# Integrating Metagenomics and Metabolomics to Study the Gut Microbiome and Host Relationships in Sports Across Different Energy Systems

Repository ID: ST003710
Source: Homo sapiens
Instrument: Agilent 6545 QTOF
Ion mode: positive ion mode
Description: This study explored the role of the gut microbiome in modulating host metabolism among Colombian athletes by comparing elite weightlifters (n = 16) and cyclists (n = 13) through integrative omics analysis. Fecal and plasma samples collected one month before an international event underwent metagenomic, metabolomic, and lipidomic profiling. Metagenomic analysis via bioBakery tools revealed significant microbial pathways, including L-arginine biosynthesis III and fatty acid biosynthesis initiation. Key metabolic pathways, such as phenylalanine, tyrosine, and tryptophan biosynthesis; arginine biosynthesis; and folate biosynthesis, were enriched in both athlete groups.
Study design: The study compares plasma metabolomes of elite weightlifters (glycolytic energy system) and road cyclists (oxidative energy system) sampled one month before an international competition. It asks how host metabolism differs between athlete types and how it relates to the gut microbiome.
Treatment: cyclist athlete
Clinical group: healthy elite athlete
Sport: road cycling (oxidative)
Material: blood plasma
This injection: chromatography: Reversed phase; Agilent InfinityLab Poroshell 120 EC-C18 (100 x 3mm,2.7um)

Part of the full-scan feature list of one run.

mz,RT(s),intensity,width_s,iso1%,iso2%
438.380,864,2.9e3,6,-,-
461.324,864,2.7e3,15,-,-
587.512,864,2.3e3,25,-,-
921.458,864,1.9e3,43,-,-
828.687,864,1.9e3,7,-,-
858.596,864,1.6e3,24,-,-
1077.306,864,1.3e3,15,-,-
689.560,864,1.3e3,7,-,-
577.409,864,1.2e3,6,-,-
726.555,864,1.2e3,11,-,-
285.136,865,2.7e3,4,-,-
195.122,865,2.6e3,16,-,-
775.603,865,1.9e3,12,-,-
658.509,865,1.9e3,5,-,-
778.582,865,1.6e3,7,-,-
773.653,865,1.5e3,15,-,-
824.645,865,1.4e3,6,-,-
618.479,865,1.3e3,22,-,-
826.554,865,1.2e3,11,-,-
822.568,865,1.2e3,10,-,-
572.454,865,1.2e3,8,-,-
505.329,866,3.5e3,5,-,-
600.469,866,1.9e3,36,-,-
755.578,866,1.9e3,23,-,-
890.499,866,1.7e3,11,-,-
578.486,866,1.4e3,21,-,-
431.392,866,1.4e3,12,-,-
802.536,866,1.3e3,7,-,-
591.460,866,1.3e3,23,-,-
779.607,866,1.2e3,9,-,-
420.215,867,6.0e3,4,-,-
431.353,867,4.6e3,6,-,-
121.028,867,3.6e3,6,-,-
296.129,867,3.0e3,4,-,-
762.641,867,2.7e3,13,-,-
513.356,867,2.7e3,14,-,-
548.524,867,2.2e3,19,-,-
492.377,867,1.2e3,6,-,-
100.957,868,6.6e3,136,-,-
478.330,868,3.7e3,125,-,-
473.363,868,3.2e3,10,-,-
355.070,868,3.1e3,8,-,-
798.628,868,2.8e3,31,-,-
587.427,868,1.6e3,14,-,-
588.517,868,1.2e3,8,-,-
860.499,869,2.4e3,78,63,-
912.519,869,1.2e3,17,-,-
716.518,870,5.8e3,7,60,-
931.496,870,2.3e3,73,-,-
84.946,870,2.0e3,65,-,-
279.093,870,2.0e3,86,-,-
885.501,870,2.0e3,93,-,-
774.645,870,1.5e3,8,-,-
905.513,870,1.5e3,21,-,-
886.527,870,1.4e3,18,-,-
614.484,870,1.4e3,6,-,-
920.455,871,2.4e3,57,-,-
299.259,871,2.2e3,16,-,-
800.615,871,1.9e3,37,-,-
565.407,871,1.7e3,11,-,-
726.541,871,1.7e3,10,-,-
121.072,871,1.4e3,15,-,-
607.446,871,1.3e3,11,-,-
118.967,871,1.2e3,11,-,-
441.358,872,2.4e3,7,-,-
684.564,872,2.2e3,21,-,-
413.303,872,2.1e3,5,-,-
399.249,872,2.1e3,18,-,-
888.523,872,2.0e3,72,-,-
423.347,872,2.0e3,6,-,-
836.669,872,1.7e3,20,-,-
533.457,872,1.7e3,33,-,-
448.351,872,1.6e3,14,-,-
282.251,872,1.6e3,8,-,-
812.545,872,1.6e3,10,-,-
922.463,872,1.5e3,40,-,-
533.383,873,7.5e3,5,34,-
493.350,873,4.3e3,5,-,-
453.357,873,3.9e3,10,-,-
886.501,873,2.1e3,38,-,-
946.469,873,1.5e3,14,-,-
751.565,873,1.4e3,7,-,-
611.365,873,1.3e3,13,-,-
672.489,874,6.7e3,5,-,-
862.506,874,2.5e3,60,58,-
910.515,874,2.3e3,63,-,-
551.467,874,1.4e3,16,-,-
717.559,874,1.3e3,9,-,-
887.517,874,1.3e3,7,-,-
415.357,874,1.3e3,5,-,-
811.755,874,1.2e3,11,-,-
781.614,875,2.5e3,9,-,-
297.242,875,2.4e3,10,-,-
850.564,875,1.9e3,29,-,-
854.464,875,1.7e3,40,-,-
924.489,875,1.6e3,34,-,-
574.385,875,1.3e3,5,-,-
507.367,876,4.8e3,7,35,-
433.367,876,2.7e3,10,-,-
80.940,876,2.3e3,73,-,-
417.337,876,2.0e3,11,-,-
87.936,876,1.9e3,23,-,-
907.495,876,1.9e3,59,-,-
767.627,876,1.9e3,8,-,-
553.482,876,1.4e3,7,-,-
866.501,876,1.3e3,10,-,-
902.480,876,1.3e3,8,-,-
336.327,877,6.4e3,12,-,-
797.590,877,4.2e3,8,-,-
390.313,877,3.2e3,9,-,-
319.301,877,1.8e3,7,-,-
689.558,877,1.7e3,7,-,-
461.325,877,1.7e3,9,-,-
628.539,877,1.5e3,18,-,-
865.491,877,1.4e3,14,-,-
887.564,877,1.3e3,8,-,-
828.680,877,1.3e3,10,-,-
391.357,878,2.4e3,24,-,-
412.297,878,2.0e3,10,-,-
476.343,878,1.7e3,6,-,-
223.169,878,1.2e3,5,-,-
628.464,879,8.3e3,5,33,-
904.479,879,6.3e3,58,71,-
519.405,879,5.3e3,6,-,-
559.398,879,4.9e3,6,47,-
475.378,879,3.5e3,7,-,-
521.385,879,2.3e3,17,-,-
102.955,879,1.6e3,40,-,-
572.454,880,8.7e3,5,49,23
135.044,880,5.6e3,19,-,-
161.096,880,4.2e3,5,-,-
864.489,880,1.8e3,18,-,-
633.469,880,1.7e3,4,-,-
163.075,880,1.5e3,19,-,-
892.515,880,1.4e3,15,-,-
363.311,880,1.4e3,11,-,-
930.492,881,3.4e3,91,-,-
479.333,882,2.4e3,10,-,-
419.353,882,1.6e3,20,-,-
477.393,882,1.4e3,19,-,-
584.438,883,7.8e3,5,40,-
797.453,883,2.4e3,34,-,-
490.360,883,2.0e3,19,-,-
720.554,883,1.9e3,9,-,-
499.376,883,1.8e3,10,-,-
492.374,883,1.7e3,14,-,-
594.485,883,1.4e3,12,-,-
329.248,884,7.6e3,4,-,-
484.438,884,7.4e3,4,-,-
788.556,884,4.4e3,11,49,-
836.667,884,3.1e3,16,-,-
818.564,884,3.0e3,8,-,-
814.572,884,3.0e3,12,-,-
627.535,884,2.8e3,101,-,-
713.500,884,2.0e3,18,-,-
726.560,884,2.0e3,21,70,-
872.545,884,1.7e3,26,-,-
121.040,884,1.7e3,31,-,-
678.552,884,1.7e3,32,-,-
824.637,884,1.6e3,12,-,-
641.541,884,1.5e3,11,-,-
736.578,884,1.2e3,4,-,-
441.322,884,1.2e3,8,-,-
732.608,885,8.5e3,10,-,-
754.574,885,5.0e3,46,-,-
798.599,885,4.3e3,33,-,-
798.630,885,4.1e3,11,-,-
789.670,885,2.4e3,21,-,-
125.000,885,2.2e3,36,-,-
816.640,885,2.2e3,44,-,-
719.538,885,2.1e3,39,-,-
779.602,885,2.1e3,30,-,-
788.351,885,2.0e3,16,-,-
849.558,885,2.0e3,41,-,-
890.523,885,1.8e3,55,-,-
184.087,885,1.7e3,17,-,-
793.643,885,1.5e3,16,-,-
776.561,885,1.5e3,6,-,-
853.554,885,1.4e3,10,-,-
865.512,885,1.3e3,12,-,-
820.585,885,4.5e3,58,59,-
754.626,885,1.4e3,10,-,-
510.453,886,5.6e3,4,-,-
503.409,886,3.3e3,8,-,-
640.536,886,2.9e3,19,-,-
335.294,886,2.3e3,15,-,-
821.654,886,1.4e3,6,-,-
121.072,886,1.3e3,8,-,-
904.590,886,1.2e3,11,-,-
429.373,887,4.8e3,42,-,-
543.401,887,3.0e3,5,-,-
740.641,887,2.2e3,7,-,-
338.377,887,2.0e3,48,-,-
731.542,887,1.9e3,11,-,-
71.086,887,1.9e3,15,-,-
728.558,887,1.6e3,9,-,-
578.415,887,1.5e3,6,-,-
677.551,888,6.5e3,37,-,-
239.238,888,6.0e3,4,-,-
465.217,888,4.6e3,5,-,-
